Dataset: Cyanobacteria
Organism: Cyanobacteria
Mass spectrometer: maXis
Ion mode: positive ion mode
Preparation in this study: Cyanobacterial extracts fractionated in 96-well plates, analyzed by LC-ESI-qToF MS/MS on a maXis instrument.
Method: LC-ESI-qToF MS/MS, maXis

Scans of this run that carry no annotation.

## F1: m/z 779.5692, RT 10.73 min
91.031,92; 146.988,96; 158.967,124; 213.119,103; 217.081,80; 220.043,96; 226.951,174; 295.947,94; 301.222,84; 371.243,86;
420.904,113; 436.841,98; 439.145,86; 440.973,80; 441.295,103; 456.832,94; 510.859,84; 525.291,82; 576.751,86; 601.185,90;
615.030,113; 647.429,92; 647.809,84; 667.725,96; 674.536,113; 711.974,80; 715.355,88; 779.559,999

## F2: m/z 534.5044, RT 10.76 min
105.070,121; 158.967,81; 184.895,85; 187.056,83; 254.283,105; 255.084,90; 259.913,97; 265.020,83; 265.957,278; 318.804,117;
329.168,88; 362.920,159; 401.940,79; 444.218,85; 453.774,99; 454.771,85; 456.317,81; 465.233,97; 469.928,92; 471.794,99;
493.298,99; 495.289,85; 517.484,105; 531.283,110; 531.540,112; 532.328,85; 532.482,137; 534.502,999

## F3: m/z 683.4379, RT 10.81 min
133.087,76; 178.992,87; 185.079,85; 226.948,130; 243.940,84; 252.873,76; 258.167,93; 300.973,74; 329.211,74; 351.159,95;
357.206,76; 362.924,137; 377.914,72; 422.738,71; 429.228,100; 430.911,78; 448.907,71; 507.261,80; 514.774,87; 566.510,72;
591.894,80; 612.445,72; 613.359,72; 670.540,82; 679.459,80; 680.471,72; 680.513,197; 683.436,999

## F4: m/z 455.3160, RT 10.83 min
90.978,58; 135.931,52; 184.889,41; 216.922,84; 247.143,81; 252.877,50; 253.827,45; 254.297,51; 259.111,57; 289.075,51;
315.148,41; 333.835,44; 334.032,40; 338.861,42; 349.175,40; 387.141,48; 388.852,41; 388.966,43; 390.278,47; 394.232,61;
412.154,49; 429.410,47; 436.496,44; 449.299,50; 453.290,124; 453.350,47; 453.799,51; 455.312,999

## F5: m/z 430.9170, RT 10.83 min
55.018,55; 127.149,57; 131.056,64; 149.029,136; 150.093,85; 158.959,109; 170.989,74; 184.887,55; 226.949,999; 227.014,51;
227.953,87; 228.948,50; 293.173,52; 294.943,61; 318.251,64; 362.923,79; 363.928,48; 365.102,57; 374.251,52; 375.195,51;
397.245,60; 415.246,58; 428.236,60; 429.168,79; 429.322,98

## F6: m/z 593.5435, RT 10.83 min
128.959,162; 158.966,152; 166.145,152; 173.082,171; 179.155,140; 184.889,361; 184.925,146; 226.954,345; 230.120,140; 252.871,258;
254.258,149; 270.211,140; 302.207,162; 311.277,146; 311.333,171; 320.855,168; 325.267,290; 326.266,171; 388.855,171; 455.327,227;
456.837,168; 517.773,143; 525.309,190; 559.220,140; 570.730,196; 590.405,199; 590.440,209; 593.541,999

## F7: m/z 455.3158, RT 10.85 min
191.009,23; 226.250,20; 231.250,23; 252.874,24; 284.812,21; 302.159,19; 310.957,20; 315.160,19; 316.166,26; 320.866,30;
352.197,26; 362.926,20; 385.258,18; 387.259,20; 390.707,27; 400.440,20; 409.354,25; 413.269,28; 414.266,18; 426.273,18;
434.962,26; 435.353,20; 452.223,22; 452.516,18; 453.290,18; 453.497,18; 453.805,23; 455.313,999

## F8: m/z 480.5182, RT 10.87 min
89.869,26; 127.151,28; 138.961,35; 163.154,26; 166.098,37; 210.212,32; 243.934,32; 245.120,26; 256.262,37; 275.166,30;
284.297,29; 289.169,26; 342.965,26; 364.893,25; 368.937,25; 382.411,25; 413.201,26; 413.274,64; 433.327,31; 435.344,29;
441.297,177; 442.147,25; 442.301,52; 446.283,26; 477.231,33; 477.786,32; 478.320,64; 480.515,999

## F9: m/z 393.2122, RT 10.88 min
143.069,62; 158.966,114; 185.895,57; 226.855,45; 226.953,64; 254.985,45; 289.135,56; 319.217,54; 362.183,52; 391.179,56;
393.208,999

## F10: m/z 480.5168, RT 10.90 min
123.117,32; 127.148,28; 166.087,30; 177.106,29; 188.101,35; 211.133,28; 213.116,30; 226.953,59; 228.952,31; 256.262,75;
272.330,32; 275.760,31; 352.787,28; 396.408,29; 408.425,38; 413.290,36; 414.277,49; 432.429,30; 438.472,32; 441.295,141;
442.304,30; 442.348,32; 446.775,39; 461.214,29; 477.278,43; 478.285,41; 478.415,34; 480.514,999

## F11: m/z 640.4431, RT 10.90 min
104.957,262; 159.964,143; 208.907,129; 211.093,159; 226.958,129; 291.155,126; 295.922,133; 301.733,143; 336.936,173; 369.193,139;
371.167,149; 401.939,139; 441.302,143; 442.968,163; 472.286,159; 507.139,139; 507.575,153; 527.468,169; 572.813,136; 584.846,126;
592.354,153; 625.571,139; 632.579,173; 637.379,129; 637.896,126; 638.407,139; 638.455,139; 640.439,999

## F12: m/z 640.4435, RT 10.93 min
132.979,130; 173.084,99; 226.949,192; 265.970,121; 270.317,130; 282.321,152; 312.292,110; 337.839,102; 351.375,119; 370.977,121;
378.900,116; 382.232,138; 437.156,135; 441.298,121; 455.190,124; 507.139,102; 522.301,113; 523.348,110; 524.933,127; 537.917,110;
574.395,130; 575.502,102; 636.615,141; 638.313,144; 638.358,133; 638.474,102; 638.529,130; 640.437,999

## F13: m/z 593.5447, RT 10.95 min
142.945,72; 173.077,72; 188.105,100; 226.954,124; 243.113,75; 252.870,100; 264.262,72; 309.190,85; 313.330,75; 325.265,118;
362.926,73; 388.849,191; 409.370,93; 447.254,76; 456.317,100; 456.830,209; 456.931,73; 491.247,76; 524.829,123; 526.294,85;
549.136,75; 556.361,82; 590.535,72; 590.631,88; 591.351,93; 591.427,96; 591.859,141; 593.540,999

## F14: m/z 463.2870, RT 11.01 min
93.086,65; 122.980,75; 158.966,124; 163.156,81; 226.953,665; 227.956,80; 256.965,75; 265.954,62; 275.162,81; 282.848,70;
304.978,67; 311.702,72; 350.887,78; 352.805,64; 359.280,70; 393.208,114; 393.288,72; 395.208,72; 396.761,68; 401.931,86;
403.229,72; 405.198,78; 419.316,68; 460.258,106; 460.804,161; 460.864,75; 461.356,95; 463.285,999

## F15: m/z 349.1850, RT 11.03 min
215.111,60; 216.928,105; 251.139,67; 286.296,60; 330.306,54; 347.161,114; 347.192,33; 349.183,999

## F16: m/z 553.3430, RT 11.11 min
119.955,52; 158.968,56; 186.088,63; 217.101,55; 226.253,52; 226.947,137; 241.268,55; 252.200,57; 254.285,81; 427.486,62;
441.214,177; 442.210,69; 445.460,66; 455.312,58; 464.510,74; 467.158,64; 479.241,59; 497.278,999; 497.369,61; 498.279,336;
499.301,83; 539.309,74; 549.572,58; 550.625,200; 551.269,57; 551.355,340; 551.633,141; 551.834,89

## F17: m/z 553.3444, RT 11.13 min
184.887,46; 214.968,43; 268.228,43; 282.320,40; 307.113,40; 352.893,43; 352.926,42; 357.909,39; 385.161,39; 430.921,40;
441.216,65; 442.224,45; 455.323,40; 469.208,48; 471.232,40; 482.252,44; 497.278,999; 498.285,344; 499.282,79; 550.583,52;
550.622,102; 551.141,42; 551.296,69; 551.354,419; 551.590,50; 551.629,87; 551.840,125; 553.351,112

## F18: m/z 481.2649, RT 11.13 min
158.966,81; 187.061,75; 189.018,103; 209.042,89; 256.267,89; 256.296,170; 256.947,127; 265.961,77; 270.328,95; 275.167,89;
293.173,99; 307.353,77; 313.092,73; 341.192,77; 371.174,97; 411.714,115; 414.226,73; 424.361,77; 433.292,79; 441.301,345;
442.294,188; 444.948,87; 457.755,89; 476.809,75; 478.288,129; 478.793,107; 479.459,89; 481.263,999

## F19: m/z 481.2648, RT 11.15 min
100.075,80; 127.144,94; 146.101,86; 158.959,94; 170.090,117; 174.934,86; 232.126,121; 241.170,88; 243.948,82; 295.041,82;
312.079,80; 317.073,78; 345.237,76; 398.997,96; 411.234,84; 413.271,78; 414.413,82; 429.060,129; 430.777,86; 435.229,78;
441.299,360; 442.301,237; 453.245,74; 475.728,115; 479.033,76; 479.247,115; 479.468,90; 481.263,999

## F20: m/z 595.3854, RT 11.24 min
158.967,99; 179.045,93; 184.886,226; 199.809,85; 200.062,83; 214.126,79; 226.954,165; 245.104,91; 259.118,111; 282.316,79;
294.938,168; 308.887,109; 319.178,81; 330.245,95; 362.924,95; 423.156,85; 458.931,81; 489.481,89; 492.556,105; 510.081,121;
524.356,117; 525.282,135; 526.290,151; 547.553,95; 551.594,81; 575.323,93; 593.538,398; 595.381,999

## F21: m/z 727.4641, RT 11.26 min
133.991,96; 175.954,90; 184.886,121; 186.998,104; 200.964,86; 226.948,135; 232.906,96; 265.273,106; 318.300,96; 320.862,125;
362.938,102; 388.841,100; 438.477,104; 438.852,98; 445.162,88; 456.849,147; 470.338,108; 494.527,88; 524.831,125; 525.856,96;
592.810,145; 648.583,94; 679.367,88; 686.458,96; 724.569,100; 724.670,163; 725.011,88; 727.457,999

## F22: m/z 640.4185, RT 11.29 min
90.978,181; 105.072,177; 130.162,177; 151.152,189; 156.073,181; 167.015,237; 200.949,177; 228.952,201; 238.156,173; 250.880,173;
265.963,185; 284.856,160; 311.290,213; 431.904,165; 433.212,177; 464.541,185; 514.246,165; 536.492,229; 558.269,205; 568.914,177;
569.319,273; 617.380,177; 637.427,177; 638.428,181; 638.465,173; 638.570,241; 638.622,181; 640.417,999

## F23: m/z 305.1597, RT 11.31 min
137.054,47; 162.171,49; 170.807,58; 303.099,141; 303.136,115; 305.157,999

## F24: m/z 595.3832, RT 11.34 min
113.003,99; 136.049,76; 158.967,100; 197.976,78; 201.099,75; 203.182,97; 226.950,211; 229.106,85; 310.361,78; 325.262,114;
346.806,78; 358.371,76; 362.935,172; 458.942,93; 460.873,78; 486.259,78; 496.572,122; 509.303,75; 525.290,241; 537.231,73;
539.596,75; 550.776,73; 551.603,75; 592.401,112; 592.573,109; 593.428,87; 593.539,138; 595.380,999

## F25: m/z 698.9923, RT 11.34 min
158.966,226; 226.952,999; 294.947,163; 296.989,78; 309.983,98; 311.294,87; 362.927,390; 363.928,113; 397.253,83; 405.366,107;
430.910,416; 431.913,94; 474.786,96; 498.914,157; 522.407,85; 546.395,89; 566.888,390; 619.420,104; 633.442,96; 637.335,85;
667.416,102; 668.404,89; 695.541,85; 696.016,102; 696.433,102; 696.652,83; 697.444,313; 698.985,361

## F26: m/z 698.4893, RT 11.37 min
158.960,110; 176.037,55; 193.133,49; 226.950,362; 228.901,51; 294.941,50; 311.296,51; 362.926,122; 401.265,51; 422.878,51;
430.910,298; 431.913,90; 432.948,61; 455.909,52; 486.917,46; 496.579,45; 498.897,124; 563.839,48; 564.508,46; 566.890,225;
567.073,48; 567.893,65; 598.381,47; 634.870,63; 669.484,55; 695.440,56; 695.989,49; 698.485,999

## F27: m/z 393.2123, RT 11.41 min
90.976,21; 149.034,23; 158.964,115; 190.927,29; 218.999,25; 224.977,21; 225.019,19; 226.951,102; 227.020,21; 227.197,18;
241.989,18; 257.075,17; 258.958,18; 303.975,18; 320.085,30; 325.064,21; 344.893,17; 350.999,19; 384.376,19; 387.660,16;
390.184,16; 390.246,19; 391.093,17; 391.196,33; 391.309,17; 393.209,999

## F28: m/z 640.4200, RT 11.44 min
129.989,999; 143.000,537; 186.088,451; 226.950,913; 228.959,440; 265.960,430; 275.077,430; 277.071,484; 278.178,505; 283.262,838;
287.078,430; 299.081,505; 301.098,473; 336.922,559; 362.924,709; 363.925,537; 386.184,537; 391.199,505; 438.168,419; 439.148,419;
481.299,430; 527.788,440; 569.308,677; 572.875,430; 603.342,806; 637.384,430; 637.430,430; 637.712,559

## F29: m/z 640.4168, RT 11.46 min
109.106,285; 122.096,270; 130.994,229; 200.947,245; 226.952,999; 252.883,275; 254.115,199; 265.968,204; 283.267,199; 296.334,199;
309.275,260; 311.839,204; 313.105,234; 336.933,428; 347.104,270; 401.931,336; 402.941,239; 405.229,260; 422.501,214; 437.148,199;
466.538,214; 517.071,219; 571.306,214; 571.509,229; 617.360,280; 637.389,209; 637.498,214; 638.485,291

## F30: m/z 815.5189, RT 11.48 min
129.987,85; 158.964,145; 190.092,79; 226.952,384; 237.128,84; 253.890,84; 305.280,92; 362.927,97; 362.987,84; 375.149,80;
430.912,114; 495.585,105; 511.911,80; 515.891,114; 543.286,76; 556.231,95; 583.875,90; 587.420,95; 676.584,74; 715.621,84;
771.592,111; 811.648,77; 812.467,121; 812.541,101; 812.587,79; 813.471,97; 813.660,85; 815.512,999
